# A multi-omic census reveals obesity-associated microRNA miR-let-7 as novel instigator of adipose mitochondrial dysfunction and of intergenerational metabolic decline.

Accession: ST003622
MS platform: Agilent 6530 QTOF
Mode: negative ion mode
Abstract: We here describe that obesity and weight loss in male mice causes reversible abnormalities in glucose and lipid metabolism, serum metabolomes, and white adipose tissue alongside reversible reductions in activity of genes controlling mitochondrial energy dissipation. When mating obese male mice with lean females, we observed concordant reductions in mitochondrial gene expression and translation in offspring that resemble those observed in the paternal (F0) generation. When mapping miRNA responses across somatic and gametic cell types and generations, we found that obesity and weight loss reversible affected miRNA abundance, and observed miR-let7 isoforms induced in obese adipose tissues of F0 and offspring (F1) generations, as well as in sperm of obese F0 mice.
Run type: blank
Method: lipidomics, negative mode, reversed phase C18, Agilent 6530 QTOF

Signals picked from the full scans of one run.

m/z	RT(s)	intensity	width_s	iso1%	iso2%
128.038	802	1.1e3	19	-	-
221.007	802	1.1e3	2	-	-
212.102	802	1.4e3	12	-	-
226.988	802	1.2e3	8	-	-
1012.989	802	1.2e3	27	-	-
170.011	802	1.0e3	17	-	-
401.236	802	9.3e2	4	-	-
464.140	803	1.5e3	19	-	-
352.217	803	1.5e3	7	-	-
142.122	803	1.2e3	4	-	-
933.002	803	1.1e3	11	-	-
361.126	803	1.0e3	7	-	-
1038.019	803	1.0e3	22	-	-
383.014	803	9.6e2	20	-	-
650.990	803	1.5e3	5	-	-
325.187	803	1.3e3	32	-	-
284.271	803	1.1e3	12	-	-
189.091	803	1.0e3	8	-	-
1062.009	803	1.0e3	70	-	-
381.230	803	1.0e3	13	-	-
970.996	803	9.9e2	18	-	-
374.034	803	9.7e2	15	-	-
289.027	804	1.4e3	2	-	-
676.990	804	1.2e3	14	-	-
359.191	804	1.2e3	3	-	-
286.189	804	1.1e3	48	-	-
337.234	804	1.0e3	14	-	-
881.037	804	1.0e3	5	-	-
400.148	804	9.9e2	10	-	-
327.119	804	1.0e3	5	-	-
1085.028	804	9.9e2	24	-	-
739.016	804	9.7e2	33	-	-
404.990	804	9.5e2	4	-	-
384.178	804	1.4e3	23	-	-
233.036	804	1.4e3	2	-	-
292.037	804	1.1e3	4	-	-
855.999	804	1.1e3	13	-	-
421.162	804	1.0e3	2	-	-
144.999	804	9.2e2	6	-	-
997.019	805	1.2e3	7	-	-
